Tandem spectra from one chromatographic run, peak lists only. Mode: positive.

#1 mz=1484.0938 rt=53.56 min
734.6920;100
735.7235;28
736.6007;13
748.6989;43
749.7529;44
750.6481;92
751.6362;4
752.9048;6
764.8912;14
820.9615;6
933.6868;7
1117.5780;5
1301.1335;7
1425.3983;7
1440.6373;8

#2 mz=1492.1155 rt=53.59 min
574.5468;4
698.5872;6
699.6603;4
731.6780;4
732.6377;76
734.6311;70
735.6515;10
746.6719;11
748.6611;13
749.6304;6
756.6665;20
757.6449;41
758.6595;100
760.6569;81
761.6134;8
772.6074;10
774.7373;12
917.7385;14
918.7181;14
941.7561;5
943.7361;13
944.7498;10
1433.2428;8

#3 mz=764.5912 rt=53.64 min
124.9992;7
184.0723;100
185.0761;37
186.0767;42
187.0802;8

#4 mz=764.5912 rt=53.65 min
183.9983;100
184.9804;45
186.0305;49
186.9892;12
623.5974;10
705.5966;6
746.6180;6

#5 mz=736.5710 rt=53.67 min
184.0721;100
185.0759;25
186.0765;11

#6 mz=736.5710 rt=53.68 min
184.0397;100
185.0234;30
186.0661;11

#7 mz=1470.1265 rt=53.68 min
734.6477;62
735.6432;100
736.6182;57
748.6903;8
749.6410;17
750.6299;8
918.7501;7
919.6688;5
1411.2787;7

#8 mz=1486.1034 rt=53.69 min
577.7083;17
600.4340;21
734.8766;96
735.6958;42
736.8049;100
748.5654;21
749.6842;30
750.8206;31
751.7094;74
752.6108;46
756.5054;12
760.7223;17
766.8459;24
775.7546;12
781.6019;5
782.9003;21
783.7865;8
918.8727;19
1303.3931;13
1409.0099;15
1427.0930;12
1427.8785;16

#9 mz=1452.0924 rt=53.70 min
482.3522;5
483.3753;6
691.5266;6
692.6377;13
717.7067;18
718.6455;100
719.8357;10
732.7844;11
733.7457;4
734.6575;55
735.7891;7
746.7775;6
748.8264;27
760.7349;11
901.6542;4
917.6779;10

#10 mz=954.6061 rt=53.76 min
264.2736;34
283.2834;23
284.2073;25
370.2222;51
371.1655;26
473.1364;22
504.3003;12
507.1804;33
544.4822;14
554.5842;23
611.7561;27
612.7278;24
627.5376;17
630.6788;40
653.6976;21
659.7325;19
666.6832;19
715.6108;27
734.7971;20
744.4402;76
856.7515;28
880.7084;17
895.6317;12
910.7219;17
918.8387;26
926.6396;13
936.1976;28
936.8969;100

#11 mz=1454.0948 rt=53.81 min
718.7324;8
719.7478;14
720.6304;100
734.6345;94
735.7260;13
736.8544;7
748.7373;21
903.6449;4
917.8668;4
1395.3173;8

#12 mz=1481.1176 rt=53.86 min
719.5847;6
720.7310;100
721.7695;66
734.6407;88
735.6345;77
736.7301;19
737.8092;9
744.7930;9
745.8227;31
746.6951;94
747.6602;67
748.8053;12
749.7759;18
750.7620;6
760.7101;89
761.7509;91
762.8069;7
763.6297;4
774.7654;9
775.7793;18
903.8621;12
904.7242;5
918.9210;9
929.8252;6
943.7931;7
944.8147;10
1422.4310;14

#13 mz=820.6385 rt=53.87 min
183.9636;100
184.8738;5
651.6128;49
677.6051;5
678.6306;9
679.6279;77
761.5801;8
762.6572;20
802.7524;5

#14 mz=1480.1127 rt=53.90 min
718.7642;8
719.9933;22
720.7218;79
734.6545;66
735.6898;29
736.7767;13
744.6483;26
745.6731;44
746.6591;81
747.4125;6
748.6307;12
759.9999;16
760.6641;100
761.6735;8
762.6906;15
774.7006;14
903.8348;7
917.8412;4
929.8522;4
943.7812;10
1421.2817;20

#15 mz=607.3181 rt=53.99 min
184.0695;1
223.0501;2
224.0537;2
241.0608;2
242.0637;2
243.0642;1
279.1129;18
280.1162;21
281.1187;11
297.1229;3
298.1268;4
299.1289;2
335.1739;2
336.1781;3
337.1811;3
343.0846;2
344.0864;2
345.0884;1
354.1883;1
361.0949;1
362.0981;1
363.1006;1
438.1259;1
494.1873;2
495.1941;4
550.2504;1
551.2565;4
607.3184;100

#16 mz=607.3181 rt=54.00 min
222.9700;16
224.0276;8
241.0061;22
242.0388;17
271.1682;19
272.1479;31
273.1836;20
279.0600;54
280.0610;67
281.0667;18
297.0819;25
298.0794;26
299.0934;10
335.1522;36
336.1530;60
337.1555;44
343.0225;10
344.0517;11
353.1505;9
354.1743;13
400.1530;8
438.1162;8
493.1942;12
494.1962;41
495.1946;34
549.3120;8
550.2618;59
551.2731;100

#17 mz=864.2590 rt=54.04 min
104.1064;17
146.9807;6
184.0721;100
185.0756;15
237.0774;8
281.0523;4
285.0070;5
355.0717;7
372.2183;4
599.4985;8
723.4898;7

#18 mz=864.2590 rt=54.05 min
184.0533;6
267.0680;6
281.0674;15
341.0823;8
355.0818;100
371.1252;18
429.1167;22
445.1405;28
503.1599;27
519.3049;11
577.1453;16
593.2357;6
782.6665;20
815.1586;82
829.2332;30

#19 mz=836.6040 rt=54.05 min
183.9710;100
184.9795;11
651.5776;12

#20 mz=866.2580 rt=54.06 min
267.0328;7
281.0791;9
283.1128;11
355.1516;56
356.0322;27
357.0663;45
371.1265;16
372.1165;8
373.1495;7
429.1298;12
430.1587;6
431.1703;11
445.0920;14
446.1457;11
447.0887;17
503.1197;16
504.1835;17
505.0871;26
521.1564;9
577.2563;7
578.3033;9
579.2628;8
681.7302;10
783.6915;5
816.4613;24
817.2300;100
830.6661;9
831.2979;30

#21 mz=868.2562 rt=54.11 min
282.0905;7
283.1747;8
343.0627;12
355.1727;33
356.0701;21
357.0926;53
358.1827;22
359.1193;16
372.2310;7
430.1562;10
431.1234;13
432.2743;8
433.2088;15
446.2595;7
447.1962;11
505.1584;12
506.1717;7
507.2250;11
521.2212;10
579.0740;8
580.1310;8
581.2687;13
683.6720;19
783.6503;6
818.2255;17
819.3121;100
832.6476;8
833.4022;35

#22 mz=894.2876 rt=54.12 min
266.9996;8
281.1941;29
282.0790;16
283.1930;12
341.1110;15
355.0832;100
356.1194;51
357.1481;93
371.2354;32
372.2037;15
373.1448;16
429.2455;13
430.2971;12
431.1992;9
445.1490;20
446.1371;11
447.1664;31
503.2155;16
504.2878;23
505.2040;31
521.2937;11
578.4855;9
579.2487;26
709.7684;10
816.4473;22
817.2640;98
831.3486;55
876.0278;14

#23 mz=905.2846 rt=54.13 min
302.1716;28
478.3958;30
504.7372;15
605.7048;12
648.4464;13
653.7198;20
675.5323;11
690.4808;12
698.2723;10
699.5165;13
731.7295;23
750.8566;19
752.8804;15
782.5303;11
791.6555;19
811.8208;13
814.6927;13
818.6989;11
842.5126;15
845.5967;34
846.7196;10
848.1272;14
859.9637;12
860.6500;44
868.8060;35
886.6794;23
887.8588;100
888.8917;36

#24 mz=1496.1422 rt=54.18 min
734.6351;52
735.6431;85
736.6383;46
748.6500;8
749.6802;14
750.7461;7
760.6448;53
761.6833;100
762.6559;57
774.7544;9
775.6891;12
776.6624;8
918.6953;4
919.7812;5
944.7935;5
1437.2458;9

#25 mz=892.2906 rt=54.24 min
267.0096;6
280.9685;16
341.0034;14
355.0549;100
371.1017;23
429.0888;31
445.1125;24
503.2180;34
519.2095;11
577.0719;12
593.1559;5
814.5576;10
815.3677;35
829.3801;20
874.6194;7

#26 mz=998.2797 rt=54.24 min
281.0973;11
282.0500;6
341.0044;5
342.0048;6
355.1491;20
356.0731;17
371.1559;9
372.1395;7
429.1292;22
430.1260;17
445.0710;5
446.1926;6
503.1841;28
504.1825;26
725.2527;5
962.5353;5
964.2374;100

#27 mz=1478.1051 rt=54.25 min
718.5555;35
734.6713;61
744.7266;100
748.7493;10
758.7131;21
760.7201;44
761.6205;9
917.8453;12
1419.2950;8

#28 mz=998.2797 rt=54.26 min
266.9931;6
280.9620;15
341.0436;14
355.1335;31
371.1000;16
429.1819;44
445.2037;15
503.1548;37
519.2235;9
741.2607;5
947.3522;4
961.7102;5
963.1617;100

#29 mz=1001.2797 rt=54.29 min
281.1367;20
283.1787;9
299.0254;4
341.1981;6
343.0744;7
355.1170;7
356.1674;9
357.0605;7
358.1402;6
372.2049;5
429.1810;10
430.2320;16
431.2012;16
432.2186;6
445.2313;7
446.3525;4
503.2679;14
504.2540;16
505.1719;9
506.2560;13
966.1958;100

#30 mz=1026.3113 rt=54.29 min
222.9886;7
248.9068;10
250.9478;6
264.9965;6
267.0418;8
281.0895;35
297.0620;6
325.9029;9
341.0717;61
342.1238;7
355.1207;78
356.1256;51
371.0743;51
372.0222;26
429.1198;100
430.1303;99
445.2651;42
446.1700;17
503.1118;84
504.1236;72
520.0397;15
577.2117;6
594.2849;11
725.0460;7
832.6173;11
962.5497;9
963.6622;24
964.4631;61

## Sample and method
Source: Mus musculus
MS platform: LTQ Orbitrap Velos Pro
Method: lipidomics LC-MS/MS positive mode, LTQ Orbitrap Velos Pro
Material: lung
Time: 4 days
Study: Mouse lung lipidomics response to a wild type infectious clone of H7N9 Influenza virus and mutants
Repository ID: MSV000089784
